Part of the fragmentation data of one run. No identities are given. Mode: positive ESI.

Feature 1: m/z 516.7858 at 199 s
#MZ,RA
87.042,10
89.059,22
133.070,8
133.087,35
166.089,8
177.111,14
188.103,9
210.114,20
261.127,10
288.065,7
505.289,24
505.810,13
513.280,9
513.781,27
514.285,18
514.779,8
515.245,9
516.788,100

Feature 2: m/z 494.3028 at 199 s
#MZ,RA
80.055,9
87.049,10
89.039,7
89.060,58
102.070,7
124.080,12
133.087,100
146.091,9
153.090,8
155.097,27
168.106,8
177.112,71
199.125,17
221.142,16
243.147,7
283.175,8
491.242,11
494.297,14

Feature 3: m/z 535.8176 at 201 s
#MZ,RA
89.059,98
102.068,26
133.087,100
134.088,23
144.083,23
166.091,39
177.115,59
188.108,78
221.139,28
232.129,56
254.148,41
298.173,25
524.826,50
527.304,79
527.812,41
533.272,23
534.266,24
535.816,77

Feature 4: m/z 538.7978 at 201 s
#MZ,RA
89.062,10
133.085,16
144.077,7
177.111,7
188.102,7
210.116,21
221.138,5
232.129,8
254.146,9
519.290,6
527.307,21
535.289,6
535.815,14
536.297,6
536.328,8
536.825,5
537.272,8
538.799,100

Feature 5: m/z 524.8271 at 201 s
#MZ,RA
80.052,14
89.058,100
133.086,80
166.092,38
177.112,57
178.117,18
188.103,41
199.125,13
210.116,40
221.141,13
232.132,23
243.150,20
249.151,13
265.168,27
516.315,13
522.274,18
523.248,22
523.291,38

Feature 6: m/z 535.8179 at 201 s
#MZ,RA
87.046,37
89.060,61
117.094,19
125.095,22
133.084,100
144.075,21
177.110,29
181.047,19
199.123,34
210.114,39
221.143,26
232.128,45
249.147,26
503.297,33
524.826,46
527.298,46
527.809,46
533.272,30

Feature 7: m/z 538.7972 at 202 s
#MZ,RA
89.059,8
102.065,6
113.060,5
133.085,28
155.104,6
166.088,9
177.112,8
188.103,22
232.137,5
254.147,10
307.076,5
337.170,7
351.210,6
527.309,16
528.305,9
535.815,13
536.292,8
538.800,100

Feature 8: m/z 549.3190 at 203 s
#MZ,RA
87.046,13
89.059,100
131.069,15
133.087,91
144.076,19
155.098,17
166.090,35
175.097,13
177.109,43
188.102,27
190.127,11
210.115,29
221.136,21
232.136,26
243.153,32
254.146,19
547.296,12
547.322,12

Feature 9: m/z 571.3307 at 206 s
#MZ,RA
89.059,48
131.070,16
133.087,74
144.077,12
166.091,18
177.113,26
184.072,100
188.104,22
199.125,27
210.116,34
230.153,9
243.153,10
254.144,14
265.170,10
276.153,17
568.308,11
569.302,10
569.335,17

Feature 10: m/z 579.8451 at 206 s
#MZ,RA
89.061,47
117.092,14
133.086,86
177.113,31
188.101,27
210.113,45
221.146,15
232.131,20
276.160,15
287.126,14
298.168,21
342.196,25
371.231,13
571.334,100
571.807,15
572.326,18
577.316,23
579.846,43

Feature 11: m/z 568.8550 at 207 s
#MZ,RA
89.060,100
125.094,20
133.085,54
166.088,17
177.111,21
184.074,94
185.076,14
188.100,16
199.127,16
202.097,11
221.138,20
223.099,15
243.156,23
265.162,15
327.191,14
566.292,27
566.390,13
567.316,63

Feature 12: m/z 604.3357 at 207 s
#MZ,RA
133.084,10
144.077,3
166.091,4
177.113,5
188.102,3
210.116,4
232.129,3
254.142,5
276.158,3
298.166,5
342.191,3
351.184,4
593.343,13
593.844,12
601.330,7
601.859,20
602.355,15
604.334,100

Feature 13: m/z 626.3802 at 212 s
#MZ,RA
89.059,26
133.085,31
155.100,5
161.116,5
177.113,21
199.123,10
221.139,16
243.148,9
245.939,5
287.180,4
457.006,4
541.008,7
615.361,5
622.031,5
623.033,100
623.867,8
624.037,28
624.379,6

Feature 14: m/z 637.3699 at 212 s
#MZ,RA
80.055,25
89.059,78
133.085,100
144.080,11
177.111,43
210.120,15
221.135,26
232.127,25
276.146,11
295.693,14
349.211,11
463.226,11
626.391,12
634.354,11
635.273,12
635.330,12
635.375,13
637.376,33

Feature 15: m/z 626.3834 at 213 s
#MZ,RA
89.060,5
133.085,16
184.074,6
199.128,6
227.129,4
245.939,3
247.933,3
331.950,3
394.974,4
413.980,7
457.183,3
477.000,6
478.982,3
540.019,6
541.007,10
622.025,7
623.030,100
624.032,27

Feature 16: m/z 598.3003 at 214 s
#MZ,RA
124.999,5
184.072,100
185.081,4
256.079,2
299.109,2
399.172,2
483.257,2
505.256,2
577.355,2
595.347,15
595.447,3
596.325,6
596.371,10
598.299,51

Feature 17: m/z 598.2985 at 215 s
#MZ,RA
86.097,2
89.064,2
124.997,3
133.087,3
184.073,100
185.075,7
351.215,2
427.172,2
503.299,2
557.312,3
595.353,15
595.406,4
596.350,8
598.297,72

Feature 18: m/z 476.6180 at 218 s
#MZ,RA
80.054,28
89.058,57
102.068,57
111.071,17
124.079,18
125.097,14
133.086,100
137.094,13
155.097,22
161.115,13
164.105,12
177.110,45
178.120,12
199.126,30
210.119,28
221.137,29
404.456,11
431.240,12

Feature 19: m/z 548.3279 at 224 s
#MZ,RA
89.061,83
111.071,20
124.085,18
133.086,100
144.074,27
155.100,26
166.089,19
177.115,66
188.101,55
195.115,24
221.139,38
232.129,24
243.149,20
276.156,42
323.182,22
345.154,19
513.271,30
546.616,17

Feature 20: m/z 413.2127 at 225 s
#MZ,RA
89.056,3
99.045,4
107.086,4
125.098,3
133.094,5
145.101,3
149.094,4
175.077,4
177.110,3
183.130,4
197.080,4
221.159,4
233.142,3
375.182,3
375.251,3
393.226,3
411.199,7
413.215,100

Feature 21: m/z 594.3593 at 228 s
#MZ,RA
87.042,37
89.060,85
133.085,68
143.107,27
155.097,52
166.090,42
177.113,84
178.121,24
179.064,33
188.104,63
199.136,26
221.137,38
265.167,69
283.175,25
286.185,31
591.309,100
592.325,72
594.361,45

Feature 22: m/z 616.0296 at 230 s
#MZ,RA
87.041,33
89.060,95
133.088,84
177.109,100
188.103,33
199.125,48
209.159,42
221.135,41
243.938,33
283.162,34
329.956,37
331.953,54
351.957,39
393.962,44
413.975,47
475.997,67
540.008,68
547.705,33

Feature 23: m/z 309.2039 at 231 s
#MZ,RA
95.084,11
127.108,8
151.077,13
189.133,10
191.146,10
205.122,10
209.154,21
212.108,8
219.113,10
223.134,12
229.177,9
229.734,12
262.138,10
290.178,10
291.196,26
297.140,9
307.189,26
309.204,100

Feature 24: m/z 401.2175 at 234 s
#MZ,RA
97.100,17
125.090,10
137.105,10
149.000,10
154.124,10
183.148,11
192.076,10
212.157,11
213.111,22
217.119,10
227.128,22
233.073,12
234.097,14
309.066,11
341.202,10
365.271,14
399.302,16
401.220,100

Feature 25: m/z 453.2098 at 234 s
#MZ,RA
123.045,7
123.081,7
145.102,5
153.085,5
161.099,7
171.098,8
209.055,6
209.081,21
223.088,8
265.108,10
335.150,9
335.185,39
377.199,8
393.224,12
450.258,10
451.226,28
451.267,97
453.212,100

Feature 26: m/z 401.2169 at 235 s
#MZ,RA
102.071,11
123.041,13
125.094,15
129.089,12
131.082,17
157.081,11
189.114,11
197.112,11
227.084,12
227.127,14
284.186,12
332.191,13
347.215,13
378.014,11
383.203,22
389.658,11
399.209,15
401.212,100

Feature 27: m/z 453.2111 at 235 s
#MZ,RA
87.045,5
125.096,11
131.085,5
141.090,6
181.082,4
209.083,10
213.151,5
235.129,4
251.123,6
335.184,15
375.215,4
393.224,10
419.276,6
433.250,15
437.253,5
447.138,4
451.269,100
453.212,63

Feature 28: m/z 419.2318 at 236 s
#MZ,RA
83.084,10
97.104,16
125.099,18
157.088,23
167.109,13
175.077,10
175.101,15
213.110,35
227.128,80
231.122,83
245.138,53
259.138,12
383.202,31
384.213,20
401.216,100
402.222,12
404.212,10
417.236,14

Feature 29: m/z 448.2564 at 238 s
#MZ,RA
83.046,19
125.095,39
177.129,25
184.145,17
207.105,21
227.127,100
243.126,19
245.136,21
251.127,19
255.095,25
277.140,22
309.171,19
340.243,17
349.196,17
413.217,33
427.184,17
434.263,19
446.260,28

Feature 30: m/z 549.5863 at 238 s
#MZ,RA
89.061,44
113.059,19
124.082,37
133.086,48
177.115,21
188.098,14
199.132,27
223.140,21
254.143,15
259.097,18
317.177,20
335.181,19
394.218,17
437.245,16
457.180,22
533.306,14
547.294,100
547.350,29

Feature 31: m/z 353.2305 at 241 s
#MZ,RA
127.104,7
161.126,7
209.122,8
211.126,7
216.094,8
219.044,8
223.068,7
225.164,7
235.102,9
238.137,7
263.086,12
270.134,8
341.135,7
343.160,11
351.110,8
351.177,21
351.217,30
353.228,100

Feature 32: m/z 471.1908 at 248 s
#MZ,RA
95.026,9
111.079,18
146.095,16
189.116,13
195.105,10
207.105,12
225.118,12
227.055,28
245.066,31
263.080,13
288.014,13
301.095,28
319.107,11
364.174,12
468.220,11
468.960,9
469.254,16
471.189,100

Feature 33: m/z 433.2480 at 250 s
#MZ,RA
89.059,4
97.101,11
125.095,21
133.086,3
135.082,6
171.101,10
189.114,21
190.118,4
227.128,72
228.133,9
245.139,76
246.141,6
247.143,5
397.223,22
398.224,4
415.233,100
416.241,13
431.296,4

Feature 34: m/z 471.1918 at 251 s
#MZ,RA
133.096,4
134.085,6
191.106,7
227.058,12
245.070,21
245.139,5
263.082,28
282.089,6
301.099,15
302.096,7
319.102,8
371.186,5
373.202,4
397.131,5
455.222,11
469.208,5
469.272,8
471.191,100

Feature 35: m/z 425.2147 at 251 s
#MZ,RA
89.071,9
93.066,10
123.043,8
123.114,9
153.090,8
189.087,8
194.130,8
237.102,9
242.076,8
285.023,16
287.017,11
317.251,9
369.204,10
388.243,11
423.146,12
423.200,8
423.241,12
425.215,100

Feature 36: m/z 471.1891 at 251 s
#MZ,RA
107.090,4
167.112,4
189.038,4
221.076,5
227.061,6
227.129,9
245.068,13
259.078,6
263.074,6
283.083,4
301.098,4
302.098,5
364.174,4
435.276,4
468.262,6
469.195,7
469.251,5
471.190,100

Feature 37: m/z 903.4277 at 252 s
#MZ,RA
189.107,4
209.054,4
227.057,8
245.072,9
246.067,5
263.080,5
301.097,22
455.223,15
456.224,11
462.256,4
471.189,100
472.190,40
473.194,7
477.208,6
533.272,4
704.347,4
901.525,9
903.433,15

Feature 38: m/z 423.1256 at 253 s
#MZ,RA
99.043,22
139.112,48
169.094,22
181.089,22
201.054,22
235.127,33
277.116,22
285.023,46
291.115,33
328.189,33
331.093,22
349.138,22
408.209,22
420.281,36
421.180,29
421.228,69
421.266,100
423.129,91

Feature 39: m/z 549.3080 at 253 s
#MZ,RA
109.068,11
124.079,17
127.110,11
167.104,16
184.069,24
188.113,14
233.145,13
365.200,12
408.223,12
423.132,13
453.240,11
457.273,12
515.365,11
531.235,13
546.316,12
547.296,35
547.382,18
549.304,100

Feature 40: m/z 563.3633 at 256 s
#MZ,RA
89.060,39
127.114,21
133.084,35
135.094,18
166.073,23
177.111,52
214.093,19
227.135,24
258.135,20
263.136,21
333.166,18
335.155,23
385.194,28
431.225,25
548.342,20
560.316,26
561.298,77
561.337,100

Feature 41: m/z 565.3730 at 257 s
#MZ,RA
102.062,14
163.089,15
168.107,12
217.106,13
236.143,13
261.116,15
315.144,11
336.186,13
387.240,17
403.225,11
451.264,11
507.297,11
514.812,13
562.342,24
563.211,14
563.267,24
563.349,100
565.372,86

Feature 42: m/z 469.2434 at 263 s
#MZ,RA
107.086,11
108.056,10
111.080,11
145.085,10
149.098,11
159.072,9
173.115,15
177.089,10
189.087,9
221.135,14
337.175,9
353.701,10
385.234,10
451.230,9
466.252,18
467.224,22
467.258,27
469.244,100

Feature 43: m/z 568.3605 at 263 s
#MZ,RA
83.048,9
110.079,9
133.083,10
186.080,8
199.095,8
213.111,9
215.123,8
228.133,8
309.209,10
347.153,8
365.157,13
448.258,9
564.359,10
565.293,42
565.371,100
565.827,9
566.288,33
566.378,31

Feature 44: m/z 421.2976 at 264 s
#MZ,RA
107.092,7
110.093,7
121.098,7
127.112,7
163.006,7
195.071,7
213.117,13
233.080,10
237.111,12
237.136,7
246.124,6
276.108,7
319.179,8
342.161,7
361.235,16
419.240,100
419.282,25
421.293,50

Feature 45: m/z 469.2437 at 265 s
#MZ,RA
147.116,16
150.071,10
173.121,10
227.139,15
249.155,11
263.122,13
281.157,9
323.157,10
393.035,11
424.219,11
433.236,9
435.274,17
451.272,12
453.229,10
466.247,26
467.259,26
467.298,13
469.237,100

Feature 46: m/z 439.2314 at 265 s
#MZ,RA
130.048,6
157.092,6
189.133,6
217.133,6
232.117,6
294.107,8
301.173,6
317.129,6
363.188,7
377.235,8
407.240,7
416.114,6
419.239,7
428.274,6
436.288,7
437.250,14
437.276,18
439.228,100

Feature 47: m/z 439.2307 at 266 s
#MZ,RA
90.060,5
99.044,10
101.058,6
109.074,5
113.072,5
127.109,7
139.111,6
143.108,5
146.088,7
179.102,5
211.097,7
219.130,6
285.172,5
294.121,8
423.123,9
436.277,8
437.262,17
439.230,100

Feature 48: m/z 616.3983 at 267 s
#MZ,RA
173.118,31
241.941,32
245.933,37
254.926,48
274.928,28
288.934,41
289.939,33
309.958,29
329.952,64
393.972,32
413.975,32
415.228,35
475.993,45
540.010,72
558.018,42
613.319,100
614.313,55
614.339,54

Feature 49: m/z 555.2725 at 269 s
#MZ,RA
107.087,32
177.115,34
184.072,58
227.161,46
235.108,56
263.093,36
281.146,41
307.187,36
323.143,40
349.210,37
363.253,38
413.146,43
441.724,34
511.268,42
517.320,39
552.284,58
553.282,100
553.327,97

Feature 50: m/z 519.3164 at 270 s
#MZ,RA
137.094,11
169.119,13
179.114,12
191.105,13
193.123,15
209.074,13
245.141,13
303.204,13
327.197,13
373.221,17
474.273,17
483.313,14
500.317,15
501.240,12
516.264,16
517.269,50
517.310,72
519.324,100

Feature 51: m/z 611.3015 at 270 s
#MZ,RA
133.089,19
145.097,11
167.103,15
173.119,23
177.111,16
195.113,13
201.153,12
232.126,11
318.182,12
320.682,14
355.178,11
409.224,13
495.256,12
587.649,15
608.341,16
608.392,17
609.336,37
611.301,100

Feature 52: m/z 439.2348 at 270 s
#MZ,RA
143.105,5
151.109,4
161.049,7
189.131,4
193.772,4
194.023,4
205.076,4
210.022,5
234.175,4
255.159,4
279.174,4
285.017,9
294.120,7
312.125,9
423.112,4
437.210,6
437.273,16
439.231,100

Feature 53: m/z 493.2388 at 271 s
#MZ,RA
125.095,9
139.118,8
151.085,9
227.129,9
227.175,9
230.149,7
241.112,8
249.111,9
253.132,9
301.095,10
305.135,17
326.140,7
346.192,7
395.260,7
455.211,16
473.371,8
491.288,34
493.240,100

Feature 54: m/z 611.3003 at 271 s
#MZ,RA
125.095,7
204.068,7
227.059,8
232.061,6
271.179,6
283.169,6
286.831,6
351.166,9
413.207,9
423.189,8
437.200,7
539.236,7
593.297,7
604.379,9
608.834,12
609.324,34
609.691,7
611.302,100

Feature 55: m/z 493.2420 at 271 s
#MZ,RA
111.081,6
143.091,5
151.078,5
161.092,6
247.141,4
249.112,13
279.155,4
291.122,4
335.232,5
391.695,5
395.323,5
405.765,6
433.254,5
489.935,5
490.290,8
491.263,24
491.300,21
493.241,100

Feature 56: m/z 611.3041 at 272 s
#MZ,RA
89.062,8
139.081,8
177.112,9
227.127,11
299.184,8
387.234,8
397.248,10
399.230,11
409.221,9
426.243,12
516.603,8
517.614,8
559.382,9
579.406,8
608.355,13
609.316,32
609.364,21
611.309,100

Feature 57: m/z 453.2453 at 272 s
#MZ,RA
97.029,9
99.045,13
189.102,11
225.149,9
228.105,10
231.139,9
245.070,9
259.089,11
261.147,9
271.153,9
300.204,9
327.238,9
329.143,9
336.194,9
450.318,9
451.194,11
451.256,58
453.242,100

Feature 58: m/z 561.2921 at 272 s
#MZ,RA
133.082,31
161.100,21
177.127,22
191.132,25
199.098,22
200.099,31
203.129,25
213.112,94
227.127,70
373.200,29
383.209,22
387.206,26
401.220,37
525.262,60
543.276,42
543.314,47
558.571,20
559.330,100

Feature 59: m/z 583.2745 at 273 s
#MZ,RA
89.060,23
115.074,13
128.086,11
129.088,16
141.065,14
209.120,12
247.171,18
395.172,13
401.194,11
423.191,14
537.289,13
565.298,12
580.370,43
580.859,11
581.296,61
581.357,33
581.719,18
583.276,100

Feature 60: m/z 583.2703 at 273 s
#MZ,RA
127.068,6
133.077,10
140.096,6
147.100,6
173.117,6
191.112,7
221.150,6
297.090,6
407.229,6
409.177,6
411.249,6
551.344,8
579.845,11
580.015,11
580.347,22
581.295,33
581.343,31
583.276,100

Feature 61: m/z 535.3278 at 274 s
#MZ,RA
133.086,10
147.101,11
181.030,9
189.083,10
221.143,10
231.125,10
249.098,9
268.167,10
335.185,11
377.192,9
419.240,19
421.233,11
517.368,11
532.289,19
532.370,9
533.305,92
533.358,32
535.325,100

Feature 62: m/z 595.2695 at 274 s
#MZ,RA
123.082,11
143.107,12
179.106,11
199.094,10
223.146,10
227.128,10
232.128,10
275.130,10
309.137,11
351.210,12
377.170,10
379.211,12
399.245,11
543.301,12
561.359,11
592.320,20
593.327,55
595.273,100

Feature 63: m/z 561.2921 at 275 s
#MZ,RA
89.060,43
99.078,40
133.090,50
161.062,29
184.118,31
191.133,43
227.131,77
230.097,30
239.102,32
373.206,43
374.188,46
397.218,82
415.228,57
524.748,36
525.283,61
543.280,54
559.256,34
559.322,100

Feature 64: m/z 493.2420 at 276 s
#MZ,RA
99.045,3
125.100,5
149.059,3
229.136,4
235.120,3
250.165,3
260.138,3
269.138,3
271.161,4
301.204,3
317.142,3
325.160,4
407.284,4
441.319,3
467.280,4
490.289,3
491.294,18
493.244,100

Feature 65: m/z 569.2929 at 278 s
#MZ,RA
101.062,5
123.077,5
153.093,4
163.109,4
198.086,5
225.106,4
321.134,4
381.196,6
395.210,4
401.223,7
409.184,7
409.219,4
434.301,5
531.305,5
566.339,8
566.375,7
567.320,19
569.293,100

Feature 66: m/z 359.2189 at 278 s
#MZ,RA
77.009,10
93.077,10
95.085,13
138.139,10
179.107,9
183.098,9
204.159,10
235.108,9
255.226,9
280.260,17
323.197,15
327.144,10
341.168,11
342.204,13
357.165,16
357.221,14
357.259,17
359.222,100

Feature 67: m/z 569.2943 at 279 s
#MZ,RA
89.061,5
115.073,5
125.097,5
153.081,5
165.076,5
213.117,4
227.127,4
381.186,9
395.204,5
415.236,6
440.252,4
519.309,5
535.328,6
549.306,7
566.378,5
567.273,4
567.335,14
569.296,100

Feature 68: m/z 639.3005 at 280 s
#MZ,RA
89.062,19
173.116,11
177.109,14
220.086,12
225.097,13
253.107,14
301.217,13
335.214,12
355.135,11
381.191,14
437.216,20
511.836,10
573.231,11
635.385,11
636.375,29
637.322,27
637.352,30
639.301,100

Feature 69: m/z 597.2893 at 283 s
#MZ,RA
115.078,4
117.053,3
127.077,3
133.087,3
227.129,6
259.160,2
295.186,3
324.097,2
395.155,3
409.178,11
423.198,3
424.218,3
523.277,3
594.325,4
594.370,5
595.271,4
595.334,13
597.291,100

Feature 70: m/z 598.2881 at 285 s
#MZ,RA
89.058,23
115.078,23
123.114,20
153.090,17
177.115,17
189.111,16
205.124,25
227.125,20
239.155,16
409.183,47
423.236,33
541.282,17
547.283,18
595.347,47
596.306,17
596.356,22
596.403,24
598.293,100

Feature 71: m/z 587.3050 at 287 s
#MZ,RA
193.120,14
213.119,11
227.132,29
243.124,11
251.122,12
345.166,12
397.231,18
399.196,15
400.204,10
401.228,10
410.218,14
413.217,10
415.219,13
416.237,10
569.290,23
584.312,100
584.677,11
585.319,35

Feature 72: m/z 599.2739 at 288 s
#MZ,RA
133.082,19
168.106,15
177.099,17
215.060,19
227.128,27
277.097,15
333.177,17
411.166,29
413.211,15
458.179,15
509.277,16
581.313,15
583.346,16
585.327,17
596.348,36
597.310,53
597.367,46
599.275,100

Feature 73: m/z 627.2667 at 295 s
#MZ,RA
89.060,11
167.106,10
187.112,13
213.111,8
227.130,29
231.055,11
239.147,8
245.063,14
253.163,9
263.078,13
401.150,8
439.166,26
444.360,9
624.031,57
624.304,100
625.031,15
625.308,42
627.269,58

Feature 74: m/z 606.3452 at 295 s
#MZ,RA
89.059,58
131.070,49
171.108,83
227.129,68
245.127,47
267.113,48
375.197,42
383.205,67
384.216,42
401.222,96
402.225,41
415.237,75
423.191,60
553.303,68
571.310,61
603.381,100
604.111,56
604.386,40
